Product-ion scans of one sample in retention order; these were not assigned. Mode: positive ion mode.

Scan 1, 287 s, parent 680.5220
184.0719 33
416.1808 3
678.3690 2
680.5210 100

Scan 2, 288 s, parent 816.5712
184.0713 100
317.2099 11
341.3054 19
464.3141 13
657.5078 33
675.5171 49
757.4894 9
780.5571 10
782.5691 62
798.5645 89

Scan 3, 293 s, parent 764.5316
184.0724 7
310.2437 1
339.2901 2
575.4965 2
579.5435 1
623.5042 13
703.4357 2
705.3893 5
746.5275 2
764.5274 100

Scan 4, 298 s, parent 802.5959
184.0721 20
784.5862 33
802.5963 100

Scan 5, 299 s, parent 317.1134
98.9817 5
256.9671 100
258.2512 8
274.9727 30
317.1119 55

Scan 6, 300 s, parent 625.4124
105.0694 11
211.0970 1
215.1070 1
319.1433 2
337.2702 1
339.2858 1
341.3072 2
495.3925 2
607.3923 3
625.4123 100

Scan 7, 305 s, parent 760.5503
184.0722 84
496.3348 4
574.4918 5
575.4949 24
577.4842 6
601.5170 61
619.4706 4
619.5237 18
702.5079 22
742.5383 100

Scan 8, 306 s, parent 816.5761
184.0723 27
633.5125 3
675.5250 4
686.4375 2
757.5132 4
780.5584 5
782.5701 19
798.5651 27
813.9246 1
816.5753 100

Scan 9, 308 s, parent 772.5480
146.9809 1
184.0721 4
313.2726 1
587.5032 1
589.4809 18
685.4122 1
713.4736 15
754.5331 2
772.5470 100

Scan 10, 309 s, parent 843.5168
184.0722 13
185.0756 2
339.2903 2
407.2559 2
459.2473 10
505.2325 21
807.5746 2
809.5892 9
825.5856 18
843.5157 100

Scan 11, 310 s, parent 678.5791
125.0001 3
184.0719 100
185.0762 42
186.0765 34
187.0793 5
660.5430 5

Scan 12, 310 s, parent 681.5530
468.4755 2
474.4668 2
492.4739 1
498.4837 17
622.4781 33
681.5529 100

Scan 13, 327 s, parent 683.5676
184.0736 1
476.4958 2
494.4917 4
499.5029 1
500.5033 17
500.6611 1
624.4947 29
683.5670 100

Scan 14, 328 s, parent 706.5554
184.0732 100
185.0761 32
186.0776 14
704.2589 4

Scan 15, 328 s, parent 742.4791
162.9547 7
184.0727 100
395.3175 4
559.4857 4
601.4801 9
601.5155 33
683.4066 48

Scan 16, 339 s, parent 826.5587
146.9812 5
184.0726 24
621.4894 9
643.4700 100
767.4626 92
808.5833 13

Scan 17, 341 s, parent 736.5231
184.0721 4
309.2409 4
423.2484 4
476.3109 5
547.4701 13
551.5025 100
553.4790 12
595.4725 71
677.4706 10

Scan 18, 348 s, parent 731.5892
124.9999 5
184.0728 100
185.0755 41
729.1849 8

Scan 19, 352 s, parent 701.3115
125.0029 4
184.0725 100
520.5115 8
521.5153 14
560.4766 57
683.5659 37

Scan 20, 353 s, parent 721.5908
184.0720 75
185.0755 12
186.0763 10
721.5803 100

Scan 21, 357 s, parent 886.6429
184.0726 10
652.5303 2
701.5447 3
703.5737 15
728.5214 4
804.5026 3
804.5521 3
826.4618 3
826.4982 4
886.6398 100

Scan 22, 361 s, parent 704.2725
184.0730 100
185.0759 25
686.5695 5

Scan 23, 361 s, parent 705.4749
184.0731 100
185.0757 16
186.0771 7

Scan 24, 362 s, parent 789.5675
603.5323 6
604.5383 57
647.5040 6
648.5071 100

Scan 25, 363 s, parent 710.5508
124.9993 2
184.0730 31
185.0759 9
186.0767 9
187.0808 2
569.4561 3
651.5204 4
667.4324 2
706.5412 2
710.5509 100

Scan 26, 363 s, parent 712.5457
184.0728 3
523.4719 12
524.4797 2
529.4846 7
529.5274 2
571.4612 2
571.4750 8
653.4698 13
653.5273 4
712.5508 100

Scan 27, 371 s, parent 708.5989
184.0729 40
185.0760 15
186.0776 11
187.0802 1
708.5997 100

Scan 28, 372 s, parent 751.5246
476.3146 15
477.3074 4
478.3289 14
479.3349 2
549.4897 6
611.5015 2
623.4065 3
624.4145 3
711.4317 3
751.5279 100

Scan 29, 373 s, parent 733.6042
86.0973 4
124.9996 8
184.0725 100
184.9573 5
185.0744 39
731.1968 11

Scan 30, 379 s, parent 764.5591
579.5352 33
623.5039 100

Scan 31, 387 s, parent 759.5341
86.0976 3
124.9997 7
184.0729 100
185.0751 44
757.1306 10

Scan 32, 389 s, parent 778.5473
339.2890 4
579.5344 10
593.5493 19
625.5186 8
637.5194 100
778.5399 86

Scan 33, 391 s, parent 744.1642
184.0728 3
601.5198 10
602.5235 21
603.5273 100

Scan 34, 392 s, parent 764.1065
164.0082 8
579.5353 100
601.5216 12
623.5041 76
721.4766 23

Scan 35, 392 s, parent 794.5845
146.9809 8
184.0736 15
589.5203 14
605.5518 11
611.5023 45
625.5217 9
651.5331 8
652.5392 14
653.5427 100
735.4951 59

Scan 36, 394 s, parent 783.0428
184.0730 100
185.0759 11
783.0392 9

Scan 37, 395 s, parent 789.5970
184.0729 16
185.0768 6
186.0767 5
577.5179 14
604.5381 13
626.5243 4
647.5023 5
648.5040 37
746.4799 19
789.6035 100

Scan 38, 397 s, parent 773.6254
124.9990 4
184.0729 100
185.0755 30
771.0987 7

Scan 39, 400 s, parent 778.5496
478.3305 8
528.3463 3
593.5500 11
613.5176 2
637.5196 64
772.5118 2
778.5421 100

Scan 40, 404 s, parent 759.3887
184.0728 100
185.0751 12

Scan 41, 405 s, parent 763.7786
124.9991 3
184.0729 100
185.0759 51
186.0773 39
187.0798 5
761.1374 5

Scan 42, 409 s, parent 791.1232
184.0726 100
185.0769 48
186.0772 55
187.0797 16
188.0809 5
605.5468 12
606.5516 47
650.5203 18
748.4861 3
789.0606 4

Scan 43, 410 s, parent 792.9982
651.5335 41
652.5371 100

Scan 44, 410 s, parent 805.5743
504.3424 25
505.3452 3
577.5191 5
603.5338 5
620.5670 2
664.4466 6
666.2817 2
718.5342 3
765.4719 2
805.5734 100

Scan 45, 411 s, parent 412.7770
86.0975 5
124.9988 4
162.9498 4
163.0175 3
320.1792 4
321.2106 100
322.2152 10
339.2213 33
340.2227 7
412.7766 31

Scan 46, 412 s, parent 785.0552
184.0730 100
185.0758 11

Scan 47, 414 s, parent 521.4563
95.0857 1
252.2673 2
253.2715 2
264.2675 23
265.2712 25
282.2787 3
283.2825 3
491.4993 2
503.5013 4
521.4573 100

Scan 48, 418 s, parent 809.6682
146.9806 11
184.0721 100
604.5377 17
625.5159 11
626.5200 69
749.5084 7
750.5120 91

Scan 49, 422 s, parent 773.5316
184.0727 88
185.0765 9
341.3051 31
342.3102 27
578.5229 18
604.5404 31
628.5396 100
630.5477 37
631.5515 18
632.5569 97

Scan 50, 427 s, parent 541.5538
256.2620 6
267.2889 6
281.2949 34
282.2790 71
283.2825 8
284.2898 23
285.2935 24
301.3121 6
302.3130 8
523.5289 100

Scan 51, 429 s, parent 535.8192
252.2681 11
253.2714 11
264.2685 94
265.2721 100
282.2789 16
283.2825 17
505.5182 8
517.5185 22

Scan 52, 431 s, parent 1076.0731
281.2953 5
282.2944 5
283.2830 3
299.3052 4
537.5363 51
538.5379 100
539.5416 54
1076.0743 100

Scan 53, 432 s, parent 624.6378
88.1128 31
269.2464 2
281.2955 3
282.2761 3
283.2609 4
297.2771 2
313.2785 2
537.5353 9
537.5605 2
624.6440 100

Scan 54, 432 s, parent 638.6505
102.1284 15
254.2494 11
272.2619 9
282.2750 11
299.3022 23
309.2816 7
537.5366 100
602.5877 10
620.6075 81
638.6597 80

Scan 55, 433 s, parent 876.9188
184.0732 6
340.3929 94
537.5322 16
632.5604 5
817.5170 5
818.5151 6
876.9224 100

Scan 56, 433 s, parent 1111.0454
559.5182 100
630.5534 10
1111.0520 50

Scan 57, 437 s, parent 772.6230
184.0725 24
629.5497 4
630.5543 6
631.5566 56
772.6132 100

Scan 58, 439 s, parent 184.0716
56.0513 2
58.0660 2
60.0831 4
71.0742 9
80.9752 3
86.0974 22
98.9839 21
124.9997 46
166.0616 4
184.0735 100

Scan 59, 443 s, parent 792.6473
164.0079 11
184.0731 61
185.0763 29
186.0773 29
187.0802 7
341.3057 4
629.5518 13
651.5344 100
749.5117 52
790.0607 5

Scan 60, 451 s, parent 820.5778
184.0726 35
504.3467 8
506.3640 8
631.5714 19
635.6063 4
637.5732 10
679.5663 100
761.5695 10
762.5819 6
777.5446 5

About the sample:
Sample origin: Homo sapiens
Time: 24 h
Material: cells
Method: QTOF positive mode
Medium: delipidated serum DMEM
Strain: Huh7 Lok cell line
Treatment: oleic acid
Genotype: empty vector
Dose: 200 uM
Project: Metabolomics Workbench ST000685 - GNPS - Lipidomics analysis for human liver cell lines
